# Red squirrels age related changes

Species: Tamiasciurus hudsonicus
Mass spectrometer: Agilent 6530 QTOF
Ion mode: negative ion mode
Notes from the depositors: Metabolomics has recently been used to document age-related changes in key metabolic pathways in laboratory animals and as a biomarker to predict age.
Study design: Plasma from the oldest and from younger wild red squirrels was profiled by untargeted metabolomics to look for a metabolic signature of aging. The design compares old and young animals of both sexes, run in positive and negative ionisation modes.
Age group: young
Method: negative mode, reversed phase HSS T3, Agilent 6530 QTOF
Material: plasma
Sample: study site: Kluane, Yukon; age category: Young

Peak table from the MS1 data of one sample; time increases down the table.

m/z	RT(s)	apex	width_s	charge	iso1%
820.548	1475	7.5e3	11	1	46
834.551	1475	2.2e3	5	-	-
698.514	1476	1.0e4	4	-	-
896.564	1478	1.2e4	10	1	53
964.550	1478	2.2e3	5	1	49
902.587	1478	2.1e3	5	1	63
864.576	1478	4.7e3	5	1	48
608.527	1480	7.8e3	4	1	42
473.402	1480	4.1e3	5	1	32
526.275	1480	4.0e3	2	-	-
132.868	1480	2.5e3	28	-	-
598.497	1480	2.1e3	3	1	43
814.541	1480	8.1e3	3	1	52
134.892	1480	4.1e3	7	-	-
687.543	1480	4.1e3	3	1	45
473.399	1480	3.6e3	4	1	36
920.564	1480	3.2e3	5	1	50
512.281	1480	3.0e3	6	-	-
221.947	1480	2.8e3	7	-	-
134.865	1480	2.8e3	18	-	-
800.557	1480	2.7e3	4	-	-
504.252	1480	2.6e3	6	1	46
906.598	1480	2.3e3	5	-	-
173.959	1480	2.2e3	3	-	-
136.893	1480	2.0e3	8	-	-
391.288	1480	2.0e3	10	1	32
885.552	1481	1.1e4	5	1	56
843.572	1481	5.2e3	6	-	-
621.305	1481	5.2e3	4	1	43
293.179	1481	4.1e3	5	1	19
760.528	1481	4.0e3	5	1	56
132.937	1481	3.5e3	7	-	-
98.939	1481	3.4e3	6	-	-
110.976	1481	3.2e3	4	-	-
744.550	1481	3.0e3	5	1	49
911.568	1481	2.7e3	5	-	-
507.274	1481	2.5e3	5	1	24
131.046	1481	2.5e3	3	-	-
452.279	1481	2.5e3	5	1	35
869.680	1481	2.4e3	3	1	55
